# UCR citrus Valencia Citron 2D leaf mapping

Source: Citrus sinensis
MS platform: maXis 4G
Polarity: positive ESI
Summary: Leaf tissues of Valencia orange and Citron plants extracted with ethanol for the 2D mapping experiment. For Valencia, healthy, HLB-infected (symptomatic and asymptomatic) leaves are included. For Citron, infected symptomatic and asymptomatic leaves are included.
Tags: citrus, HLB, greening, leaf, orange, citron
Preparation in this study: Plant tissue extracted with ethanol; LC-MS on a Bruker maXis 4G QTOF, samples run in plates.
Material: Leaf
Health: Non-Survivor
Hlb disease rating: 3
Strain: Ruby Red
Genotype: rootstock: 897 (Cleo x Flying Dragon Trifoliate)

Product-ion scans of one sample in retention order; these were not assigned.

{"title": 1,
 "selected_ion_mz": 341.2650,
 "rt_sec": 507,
 "peakList": [[341.2671,1000],[339.3379,113],[289.7531,97],[163.0703,92],[290.9009,92],[337.9075,73],[105.0314,71],[283.9526,69],[113.0945,64],[319.8719,64],[330.3802,64],[336.8765,64],[222.0740,61],[270.1423,61],[289.9084,61],[229.0826,59],[240.2254,59],[248.9100,59],[262.9054,59],[276.9288,54],[282.0871,50],[293.1259,50],[299.8970,45],[323.8895,45],[235.1165,43],[328.8410,43],[170.9867,40],[250.1196,40]]}

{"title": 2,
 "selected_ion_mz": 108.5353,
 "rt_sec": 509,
 "peakList": [[87.0042,1000],[105.0149,360],[86.0039,315],[98.0051,225]]}

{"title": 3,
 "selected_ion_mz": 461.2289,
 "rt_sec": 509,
 "peakList": [[461.2326,1000],[322.1209,260],[299.1161,126],[376.8900,120],[418.8210,104],[332.8632,96],[222.0781,93],[264.0276,87],[269.1079,87],[323.9259,87],[341.8519,87],[331.1126,85],[396.3120,76],[153.0248,74],[305.2112,74],[281.1151,71],[419.0637,71],[436.8830,71],[441.1524,71],[85.0143,68],[183.0376,68],[459.2426,68],[261.0754,66],[436.2055,66],[141.0190,63],[408.8425,63],[422.3304,63],[306.8371,60]]}

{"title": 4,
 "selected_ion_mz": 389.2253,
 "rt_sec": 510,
 "peakList": [[389.2268,1000],[359.8641,304],[366.3265,159],[370.8751,159],[366.9004,150],[378.1073,136],[269.9237,127],[248.0587,118],[267.9176,118],[293.9444,118],[334.3560,118],[357.2353,118],[368.9013,114],[363.8376,109],[381.3816,105],[176.0178,100],[364.1122,100],[349.7148,95],[368.8696,95],[387.2857,91],[310.8730,86],[372.8964,86],[372.8734,82],[349.1283,77],[358.1599,73],[351.1510,68],[368.8188,68],[369.2045,64]]}

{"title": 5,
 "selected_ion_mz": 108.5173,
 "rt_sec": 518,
 "peakList": [[96.0090,1000],[87.0032,867],[98.0132,833],[100.0209,833]]}

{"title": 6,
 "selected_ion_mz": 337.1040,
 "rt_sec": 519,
 "peakList": [[203.0349,1000],[337.1025,363],[147.0404,127],[330.9237,104],[290.9030,77],[159.0480,75],[278.9099,64],[148.0473,60],[180.9692,58],[91.0553,56],[335.1492,56],[308.8660,54],[313.9198,54],[267.9005,52],[306.9037,50],[160.0498,48],[263.9174,48],[294.8943,46],[300.9161,46],[308.9067,44],[253.0579,41],[317.0353,35],[276.8890,27],[277.2087,25],[333.8027,25]]}

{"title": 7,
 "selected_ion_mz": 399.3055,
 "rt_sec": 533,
 "peakList": [[399.3089,1000],[309.9115,110],[310.9126,95],[262.0387,89],[301.8753,86],[268.9116,82],[304.9788,80],[380.3152,69],[269.0811,63],[311.8658,63],[232.9296,60],[336.9015,60],[366.3685,60],[137.1319,56],[350.8661,50],[143.0816,48],[331.0697,48],[352.8731,48],[368.8722,48],[382.8486,48],[239.8654,45],[301.9085,45],[388.1395,45],[280.8647,43],[337.0979,41],[390.8433,41],[330.3846,39],[373.9258,37]]}

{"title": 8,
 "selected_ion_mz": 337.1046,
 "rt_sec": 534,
 "peakList": [[337.1021,1000],[251.9177,116],[196.1002,101],[254.8773,101],[320.9745,92],[167.0076,80],[250.9794,73],[269.9212,67],[308.9088,67],[248.9399,64],[250.7848,64],[314.9301,64],[294.9062,58],[178.8895,55],[268.9340,55],[317.8346,46],[335.1712,46]]}

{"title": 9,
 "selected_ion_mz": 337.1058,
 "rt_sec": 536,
 "peakList": [[337.1056,1000],[273.8732,122],[291.8978,109],[312.9749,97],[221.9224,91],[193.0672,88],[335.1473,84],[132.9910,81],[279.0967,81],[317.1772,81],[334.9090,81],[231.1087,78],[189.0164,75],[258.0078,69],[303.1308,66],[306.8715,66],[309.8969,66],[242.9732,59],[247.0253,59],[294.8806,59],[326.9226,53],[294.9122,34]]}

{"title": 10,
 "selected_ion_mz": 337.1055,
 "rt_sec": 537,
 "peakList": [[337.1025,1000],[229.1090,149],[314.1852,127],[154.9813,118],[164.9852,118],[308.9071,118],[203.0086,113],[137.0039,104],[287.9126,104],[309.9042,104],[190.8921,100],[271.0985,95],[327.0511,95],[334.0255,95],[335.1800,95],[302.7709,81],[311.9709,81],[167.0080,77],[196.8568,77],[229.0549,77],[319.1991,77],[293.1288,72],[298.0726,72],[335.1534,72],[236.0484,68],[254.8795,68],[285.1693,68],[290.8939,68]]}

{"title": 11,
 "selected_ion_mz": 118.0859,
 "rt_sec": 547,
 "peakList": [[118.0856,1000],[86.9780,40]]}

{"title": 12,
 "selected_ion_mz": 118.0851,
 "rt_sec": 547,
 "peakList": [[118.0848,1000],[105.5159,64]]}

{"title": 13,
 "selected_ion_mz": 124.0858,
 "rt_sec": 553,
 "peakList": [[124.0852,1000],[84.9567,135],[81.0163,67],[119.0192,60]]}

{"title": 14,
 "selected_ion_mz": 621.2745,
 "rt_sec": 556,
 "peakList": [[621.2726,1000],[547.2366,132],[519.2346,122],[461.1996,81],[474.2079,75],[433.2013,64],[314.1315,56],[447.2238,52],[448.2203,52],[497.7780,46],[475.2563,45],[549.2357,44],[593.2795,44],[285.1001,42],[550.2520,42],[594.2830,41],[402.7970,38],[521.2636,37],[568.8699,37],[202.9695,36],[459.2135,36],[368.1714,35],[548.2459,35],[402.1698,33],[475.2018,33],[598.7391,33],[386.1573,32],[546.0915,32]]}

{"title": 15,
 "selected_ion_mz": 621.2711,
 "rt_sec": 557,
 "peakList": [[621.2698,1000],[521.2460,61],[520.2409,58],[547.2380,55],[519.2332,54],[593.2869,52],[447.2169,49],[499.8068,48],[461.1942,43],[455.9621,41],[572.9827,39],[304.8572,37],[496.2739,37],[396.8212,36],[583.3954,35],[378.0631,34],[447.8337,34],[610.5641,34],[403.1811,33],[448.8610,33],[523.2526,33],[529.7249,33],[532.1415,33],[231.0948,31],[336.4183,31],[359.8695,31],[407.8287,31],[444.7497,31]]}

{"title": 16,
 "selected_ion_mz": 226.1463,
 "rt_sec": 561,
 "peakList": [[212.1308,1000],[167.0205,528],[130.9995,458],[149.0116,443],[81.0683,434],[203.1316,340],[95.0009,231],[194.1224,226],[170.9680,222],[116.9903,170],[188.7965,156],[203.0293,151],[86.1017,146],[212.9532,146],[166.8971,141],[197.0159,132],[137.9713,127],[163.9446,118],[221.1463,118],[117.9764,113],[214.8029,113],[184.2084,109],[83.0829,104],[199.0381,99],[179.9769,90],[166.9988,85],[171.0141,85],[175.0303,85]]}

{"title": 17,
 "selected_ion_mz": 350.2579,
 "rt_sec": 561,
 "peakList": [[350.2568,1000],[313.2686,198],[239.2309,148],[269.0186,100],[95.0856,97],[260.9218,97],[347.8862,95],[231.1509,92],[159.1583,89],[269.1074,84],[306.9960,81],[138.0125,78],[110.1013,75],[151.9151,72],[315.2820,72],[316.2299,72],[321.1037,72],[121.0338,70],[332.2149,70],[149.0150,67],[331.2363,67],[256.9253,64],[321.0589,64],[113.0223,61],[223.0454,61],[310.3472,61],[306.8758,59],[308.8972,59]]}

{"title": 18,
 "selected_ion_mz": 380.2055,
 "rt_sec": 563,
 "peakList": [[380.2023,1000],[299.1167,520],[335.1867,218],[359.8847,174],[340.8663,171],[336.1983,168],[300.1102,161],[281.1007,131],[317.1808,131],[325.8844,121],[269.1139,117],[111.0873,111],[302.8666,111],[369.8219,111],[225.0427,107],[308.0059,101],[358.2101,101],[341.1843,94],[173.0636,91],[281.1701,91],[327.8768,91],[335.1438,91],[207.9304,87],[330.0024,87],[136.1238,84],[297.8253,84],[80.9463,81],[91.0372,81]]}

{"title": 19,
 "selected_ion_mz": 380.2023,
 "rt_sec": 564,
 "peakList": [[380.2021,1000],[299.1180,499],[308.9084,267],[300.1255,239],[335.1908,197],[207.1439,194],[317.1827,190],[263.0981,182],[109.1075,112],[97.0275,100],[336.8879,100],[309.1811,97],[332.8951,92],[345.8821,92],[339.3684,85],[159.0595,82],[158.9965,80],[329.8805,77],[358.8810,75],[81.0656,72],[84.9625,72],[219.0729,72],[318.1705,70],[374.9117,70],[95.0798,67],[326.9198,67],[147.1125,65],[195.0056,65]]}

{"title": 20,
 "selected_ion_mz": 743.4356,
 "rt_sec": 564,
 "peakList": [[743.4339,1000],[519.2895,82],[465.2143,68],[177.0093,35],[243.2104,33],[572.2542,33],[634.9011,31],[572.5126,30],[656.2779,30],[303.1523,27],[571.4441,27],[335.2582,27],[281.1045,26],[404.7953,26],[549.3083,26],[171.1127,25],[533.7095,24],[650.1603,24],[740.4863,24],[207.0940,23],[247.1269,23],[741.1550,23],[259.2066,22],[496.5543,22],[558.7067,22],[681.0454,22],[695.6422,22],[94.0710,21]]}

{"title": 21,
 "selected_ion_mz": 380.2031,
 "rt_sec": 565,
 "peakList": [[380.2029,1000],[299.1092,294],[281.1056,190],[335.1947,120],[317.1694,73],[308.9060,72],[318.1815,56],[251.0972,50],[368.8716,50],[300.1266,47],[93.0682,44],[282.1570,42],[237.0185,41],[193.9192,39],[207.0505,39],[261.2216,38],[281.0730,38],[335.2964,38],[371.3891,38],[79.0523,37],[177.0463,37],[171.0346,35],[227.0963,35],[240.9594,35],[252.9568,35],[330.2127,35],[339.8499,35],[362.3757,35]]}

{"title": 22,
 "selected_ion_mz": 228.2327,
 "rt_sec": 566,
 "peakList": [[175.0382,1000],[214.0584,351],[194.9500,250],[213.0562,243],[147.0261,236],[200.9463,230],[201.0941,223],[158.9657,189],[211.0769,182],[216.0596,182],[142.9876,176],[158.0732,162],[183.9348,155],[204.9885,149],[172.0519,142],[186.9560,142],[128.0577,135],[181.9477,135],[145.0018,122],[194.8161,122],[220.8768,122],[185.0562,115],[195.1448,108],[204.9667,108],[115.9651,101],[168.0582,101],[83.0855,95],[128.9498,95]]}

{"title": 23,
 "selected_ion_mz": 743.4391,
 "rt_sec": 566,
 "peakList": [[743.4361,1000],[519.2838,102],[561.3994,54],[465.2118,48],[273.1118,33],[483.1361,33],[467.2138,32],[535.0062,32],[369.1299,31],[740.9613,31],[350.8729,29],[678.9357,29],[281.1953,25],[146.9839,24],[470.8363,24],[560.7239,24],[487.0184,23],[516.7867,23],[453.7475,22],[177.0150,21],[518.6893,21],[628.1257,20],[717.1025,20],[741.8658,20],[173.1302,19],[304.2492,19],[335.2623,19],[521.4025,19]]}

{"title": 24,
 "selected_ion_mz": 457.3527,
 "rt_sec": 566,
 "peakList": [[457.3495,1000],[419.8471,116],[426.8454,111],[145.0009,107],[401.0129,93],[363.0344,79],[447.1872,79],[161.1010,77],[270.9081,77],[291.2450,77],[310.3199,77],[337.9072,70],[407.3402,70],[289.0933,67],[298.9046,67],[315.2323,67],[400.1990,67],[173.1370,65],[239.9301,65],[332.1847,65],[355.3767,65],[267.8433,63],[387.3847,63],[397.2248,63],[199.0028,60],[313.1821,58],[455.3464,58],[455.4568,58]]}

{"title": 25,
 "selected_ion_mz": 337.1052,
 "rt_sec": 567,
 "peakList": [[337.1018,1000],[308.9054,178],[147.1206,127],[216.9115,123],[323.3604,123],[190.9149,119],[318.6840,102],[316.8623,97],[206.8807,93],[291.1544,93],[323.6922,93],[335.1938,93],[151.1118,89],[109.0443,76],[321.1644,76],[322.2739,76],[204.8925,72],[313.0645,72],[254.0133,64],[249.1093,59],[296.3339,59],[322.1821,59],[312.9096,55]]}

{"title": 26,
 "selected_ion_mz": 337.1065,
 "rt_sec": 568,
 "peakList": [[337.1062,1000],[322.8864,175],[202.8740,161],[298.8823,156],[305.0447,156],[304.0192,142],[89.0592,137],[276.9135,128],[326.9213,118],[240.8668,114],[288.0893,114],[335.1268,114],[312.9128,109],[261.2172,100],[266.9395,100],[297.0115,90],[305.3677,85],[310.8416,85],[270.8845,76],[313.9741,76],[284.8755,71],[314.9160,66],[282.2188,57]]}

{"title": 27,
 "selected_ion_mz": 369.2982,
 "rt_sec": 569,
 "peakList": [[369.3000,1000],[310.9066,207],[242.0756,163],[197.0782,154],[340.8860,149],[365.8765,144],[266.1521,139],[324.0989,139],[338.8885,139],[344.9591,139],[349.0795,139],[132.9745,135],[313.9335,135],[359.8749,130],[341.8911,125],[209.1898,115],[367.1147,115],[271.1030,111],[324.3339,111],[137.0993,96],[327.1169,96],[329.2163,96],[329.8981,96],[341.9359,96],[342.3849,96],[239.0071,91],[360.2843,91],[275.1164,87]]}

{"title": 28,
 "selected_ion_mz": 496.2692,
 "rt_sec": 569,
 "peakList": [[487.2642,1000],[487.7646,654],[333.1724,497],[335.1833,199],[488.2606,186],[317.1796,171],[351.1814,164],[496.2756,133],[145.0536,127],[488.7705,125],[315.1607,96],[111.0477,92],[336.2556,92],[233.1561,83],[486.4553,81],[303.1322,79],[377.8948,77],[265.1153,74],[380.8396,74],[465.8067,74],[110.9741,72],[348.1574,72],[431.7108,72],[349.1520,70],[453.9001,70],[455.7824,70],[418.8312,68],[436.3809,68]]}

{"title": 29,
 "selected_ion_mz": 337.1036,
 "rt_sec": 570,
 "peakList": [[337.1064,1000],[308.9092,249],[283.9503,160],[302.9559,160],[319.2690,160],[280.8967,135],[290.9464,118],[247.9118,114],[267.8908,114],[291.8961,114],[300.8940,114],[335.2512,105],[135.0021,93],[84.9577,89],[335.1458,76],[283.8840,72],[311.1060,68],[334.8564,68],[303.8541,63],[294.0659,59],[325.0349,59],[295.9046,55]]}

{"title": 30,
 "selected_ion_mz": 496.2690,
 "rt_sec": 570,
 "peakList": [[487.2672,1000],[487.7690,926],[333.1733,347],[488.2700,247],[349.1706,245],[496.2635,213],[317.1819,195],[335.2585,140],[143.0803,118],[455.2560,118],[111.1296,111],[326.2141,111],[335.1811,100],[99.0436,97],[189.1620,92],[357.1626,92],[463.5489,89],[102.0671,84],[229.0274,84],[317.2921,82],[402.8707,82],[334.1743,79],[374.8223,79],[417.0380,76],[494.2377,76],[121.0241,74],[175.1420,74],[211.1155,74]]}

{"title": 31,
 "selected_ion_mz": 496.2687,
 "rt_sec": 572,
 "peakList": [[487.2643,1000],[335.1848,746],[317.1789,434],[488.2685,382],[487.7687,276],[395.1739,241],[335.2602,232],[400.3790,228],[228.0586,206],[334.9073,180],[333.1743,175],[434.7751,162],[246.1023,149],[85.0309,145],[397.0330,145],[320.9057,140],[367.1718,140],[328.8836,136],[348.8649,136],[137.0615,132],[359.1997,132],[366.9684,127],[394.8273,127],[441.5335,127],[465.4838,127],[121.1009,123],[219.0146,123],[446.2346,123]]}

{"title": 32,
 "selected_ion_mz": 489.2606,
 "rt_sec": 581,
 "peakList": [[489.2660,1000],[446.8734,142],[350.8877,90],[327.2352,70],[423.9394,70],[308.9053,67],[417.3092,65],[337.1415,61],[362.4107,61],[428.7104,61],[442.9751,61],[443.8169,61],[261.0271,56],[350.1822,56],[429.3411,56],[325.8989,54],[328.2292,54],[433.5292,52],[231.0517,49],[287.1045,49],[323.0599,49],[410.0278,49],[424.8299,49],[431.7098,49],[257.1013,47],[382.8732,47],[441.7805,47],[349.1656,45]]}

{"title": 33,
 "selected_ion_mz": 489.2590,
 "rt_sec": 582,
 "peakList": [[489.2630,1000],[337.1384,91],[178.1244,89],[463.8951,89],[330.3902,84],[317.1769,73],[449.8377,73],[84.9603,66],[154.8929,66],[315.2090,66],[402.8911,66],[367.9000,63],[405.8160,63],[465.2328,63],[91.0379,61],[376.8214,61],[388.3526,61],[181.0794,59],[256.0351,59],[438.7615,59],[459.3167,59],[430.3426,56],[85.0988,54],[136.1215,54],[459.8192,54],[465.0350,54],[437.8236,52],[458.8333,52]]}

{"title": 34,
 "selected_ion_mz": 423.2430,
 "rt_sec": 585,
 "peakList": [[423.2391,1000],[367.1812,354],[349.1686,281],[350.1735,215],[285.0941,201],[347.8810,168],[389.3184,146],[421.6929,146],[81.0339,135],[333.7056,135],[382.1656,128],[318.2024,124],[382.8506,124],[279.2338,120],[350.3722,120],[307.2453,117],[335.2545,117],[250.9345,109],[307.1803,109],[346.3515,109],[367.3230,109],[139.1178,106],[204.1501,106],[237.0736,102],[357.7177,102],[385.8569,102],[319.1340,99],[333.2118,99]]}

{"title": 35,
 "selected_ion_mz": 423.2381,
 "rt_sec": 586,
 "peakList": [[423.2405,1000],[367.1810,335],[335.1938,319],[349.1684,218],[285.1016,208],[368.1767,174],[318.1846,148],[344.4203,148],[173.0697,144],[137.0967,141],[288.9212,141],[284.1240,128],[367.1435,124],[223.0616,117],[248.1173,117],[311.0629,117],[97.0272,114],[162.9476,114],[287.1293,111],[308.9063,111],[390.1913,111],[383.2141,107],[269.1105,104],[209.8961,97],[86.0300,94],[295.2103,94],[335.2623,94],[359.3774,94]]}

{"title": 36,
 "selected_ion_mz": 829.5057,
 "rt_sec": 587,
 "peakList": [[829.5078,1000],[519.3020,104],[552.2746,68],[507.4022,64],[446.3204,58],[333.2067,54],[779.4594,47],[218.2032,41],[608.1978,41],[304.2885,40],[808.2243,37],[683.0046,36],[825.9617,34],[592.4036,33],[148.1243,32],[156.0179,32],[275.2141,32],[413.2215,32],[507.4644,32],[550.7526,32],[623.6470,32],[630.7084,32],[375.1132,31],[750.6118,31],[779.2927,31],[444.7978,30],[553.1121,30],[606.2551,30]]}

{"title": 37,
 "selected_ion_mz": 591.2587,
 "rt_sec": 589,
 "peakList": [[591.2609,1000],[487.2525,174],[589.2433,140],[531.2505,109],[532.2371,94],[485.2278,70],[445.2323,60],[488.2431,42],[474.2394,41],[429.1938,37],[473.2311,33],[460.2642,31],[446.2357,30],[499.2043,29],[460.2229,29],[589.3384,29],[503.2377,27],[459.2558,26],[489.2552,25],[300.1376,24],[547.7918,24],[475.2424,23],[533.2505,23],[488.1838,23],[423.2581,22],[486.2396,22],[529.2231,22],[549.7742,22]]}

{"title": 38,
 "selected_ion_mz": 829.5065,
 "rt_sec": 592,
 "peakList": [[829.5058,1000],[519.2921,90],[825.9629,53],[337.2586,51],[551.2721,48],[226.1016,47],[333.2092,46],[562.7639,44],[826.5154,44],[520.2895,41],[610.4492,41],[827.4814,40],[827.5451,40],[581.2368,39],[275.1905,38],[507.3997,38],[784.1990,37],[183.2092,36],[767.6155,36],[812.6795,36],[121.1044,35],[614.3851,35],[646.7358,35],[421.0821,34],[470.1995,34],[813.4747,34],[261.1959,33],[182.0093,32]]}

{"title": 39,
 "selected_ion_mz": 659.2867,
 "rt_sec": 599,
 "peakList": [[659.2872,1000],[656.4008,104],[583.2473,92],[638.3023,81],[639.2985,69],[655.3611,66],[491.1726,60],[500.7921,59],[460.1349,57],[590.7273,52],[403.8508,48],[271.0493,45],[461.8747,45],[294.8699,43],[337.2675,43],[410.2615,43],[512.7998,43],[264.9584,41],[518.1153,41],[614.7101,41],[109.1007,40],[169.0854,38],[394.8068,38],[412.2091,38],[581.9902,38],[147.1169,36],[243.2217,36],[262.9232,36]]}

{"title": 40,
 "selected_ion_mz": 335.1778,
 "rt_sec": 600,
 "peakList": [[335.1818,1000],[241.2139,591],[261.0634,365],[308.1933,214],[185.0111,195],[109.0993,182],[289.8934,182],[264.2677,176],[135.0625,170],[222.0371,170],[245.1321,170],[306.1547,170],[125.0960,138],[261.1754,138],[326.8683,138],[280.0771,132],[236.1111,120],[301.0589,120],[150.0479,113],[308.9058,113],[220.9944,107],[294.8346,107],[304.8671,107],[306.0852,94],[312.9205,88],[158.9783,76],[268.9095,69]]}

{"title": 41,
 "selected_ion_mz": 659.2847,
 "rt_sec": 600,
 "peakList": [[659.2844,1000],[348.9812,179],[656.9229,179],[569.6804,165],[478.2626,156],[656.3757,156],[622.7150,138],[359.8595,130],[287.1851,125],[396.8624,121],[430.3098,107],[569.4256,107],[408.3356,103],[508.9869,103],[586.2603,103],[467.7960,98],[550.7754,98],[440.3532,94],[570.2334,94],[606.9954,94],[237.0238,89],[320.8405,89],[453.7524,89],[561.4397,89],[315.0308,85],[351.1820,85],[368.8688,85],[428.0418,85]]}

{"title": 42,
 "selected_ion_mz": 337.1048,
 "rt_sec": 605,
 "peakList": [[337.1058,1000],[335.2252,567],[331.2181,521],[335.1761,456],[332.2210,336],[313.2009,281],[314.7481,267],[306.1634,207],[303.2408,198],[192.0573,166],[159.0329,152],[85.1004,134],[252.9158,134],[234.9247,129],[312.2421,129],[295.9771,120],[331.1768,115],[203.0134,106],[275.1588,106],[294.2161,106],[95.0680,101],[210.0540,101],[278.9157,101],[317.2099,97],[270.8850,92],[295.1954,92],[315.2043,92],[185.0088,83]]}

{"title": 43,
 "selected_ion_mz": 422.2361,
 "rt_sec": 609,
 "peakList": [[422.2330,1000],[365.1645,320],[209.1524,176],[209.0417,141],[347.1496,133],[117.0677,129],[248.9581,129],[91.0358,125],[420.2849,117],[285.1039,113],[292.0919,113],[333.2033,113],[123.0735,109],[173.0146,109],[319.1575,105],[377.9226,105],[97.0279,98],[159.1192,98],[207.0327,94],[216.9194,94],[372.2117,94],[420.3526,94],[189.0377,90],[207.1784,90],[229.0717,90],[370.1694,90],[397.3546,90],[407.9843,86]]}

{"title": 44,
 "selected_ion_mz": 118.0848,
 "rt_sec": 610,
 "peakList": [[118.0854,1000],[103.9932,73],[76.9319,61],[108.9689,50]]}

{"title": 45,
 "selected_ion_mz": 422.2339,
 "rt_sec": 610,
 "peakList": [[365.1732,1000],[335.1860,966],[377.8605,517],[322.1175,460],[348.1473,425],[123.0816,414],[125.0904,379],[251.1280,379],[352.3587,356],[116.9837,333],[237.0211,333],[259.0946,310],[317.8261,310],[331.2181,310],[398.9301,310],[267.0921,299],[398.4027,299],[269.9105,287],[283.0917,287],[357.8587,287],[384.8572,287],[400.1047,287],[402.1896,287],[166.0329,276],[313.2143,276],[278.8147,264],[369.4490,264],[403.9243,264]]}

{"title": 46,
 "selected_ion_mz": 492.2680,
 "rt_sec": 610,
 "peakList": [[492.2621,1000],[191.0368,209],[177.1157,191],[365.1602,155],[145.0487,148],[126.0738,137],[235.1823,137],[420.8660,123],[119.0169,119],[233.9323,119],[336.8972,116],[103.0411,108],[111.1141,108],[139.8941,108],[450.7148,108],[189.0125,105],[203.0631,105],[360.3828,105],[364.6510,101],[422.2237,101],[300.0036,97],[396.6797,97],[97.0751,94],[420.7300,94],[489.3166,94],[330.8602,90],[348.1599,90],[469.2807,90]]}

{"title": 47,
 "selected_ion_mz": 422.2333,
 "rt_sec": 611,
 "peakList": [[422.2329,1000],[299.8795,245],[177.0144,218],[331.2207,195],[317.1819,173],[390.2254,164],[247.9768,155],[269.7164,150],[336.1931,150],[365.1640,150],[158.9561,146],[349.3276,141],[385.3120,136],[288.9148,132],[301.1479,127],[204.0618,123],[273.1112,123],[375.1960,123],[107.0804,118],[125.0610,118],[362.3559,118],[375.3001,118],[99.0458,114],[244.0563,114],[261.0978,114],[283.0843,114],[109.0269,109],[250.9088,109]]}

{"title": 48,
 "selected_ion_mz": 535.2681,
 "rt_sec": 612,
 "peakList": [[535.2703,1000],[435.2485,148],[434.2464,136],[447.2180,126],[507.2736,79],[422.7613,66],[433.9176,60],[432.1907,58],[338.8729,57],[420.2343,55],[375.1204,54],[299.0674,53],[130.1045,50],[433.2000,50],[491.2616,48],[249.0607,47],[434.1986,47],[448.2157,47],[311.8706,46],[415.8116,46],[428.8166,46],[269.9790,44],[331.8498,44],[371.1037,44],[133.9725,42],[436.2643,42],[526.7864,42],[271.1786,40]]}

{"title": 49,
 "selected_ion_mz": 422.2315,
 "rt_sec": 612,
 "peakList": [[422.2289,1000],[335.1876,272],[365.1639,174],[399.0219,157],[256.0922,151],[95.0933,128],[380.8332,125],[205.1322,108],[121.1003,98],[161.1373,92],[231.1609,92],[420.1512,92],[279.1338,89],[347.1477,89],[219.0671,82],[255.2118,82],[273.1002,82],[383.1733,82],[127.0358,79],[227.0930,79],[240.1032,79],[256.9931,79],[380.3488,79],[99.9891,75],[243.8497,75],[252.9141,75],[282.1087,75],[154.0309,72]]}

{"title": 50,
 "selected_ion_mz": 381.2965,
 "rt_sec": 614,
 "peakList": [[381.2919,1000],[378.7930,195],[121.0343,188],[313.1451,132],[341.0481,132],[371.2263,132],[326.9145,124],[364.2834,113],[357.8199,109],[368.8534,109],[271.1029,105],[341.1813,105],[135.0887,98],[378.7512,94],[215.0743,83],[360.2468,83],[187.0703,75],[272.8978,75],[123.1176,71],[256.9319,71],[340.8545,68],[315.8555,49],[357.1824,45],[377.1408,45]]}

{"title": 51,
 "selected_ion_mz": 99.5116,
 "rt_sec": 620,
 "peakList": [[97.0085,1000],[88.0048,464],[89.0040,312]]}
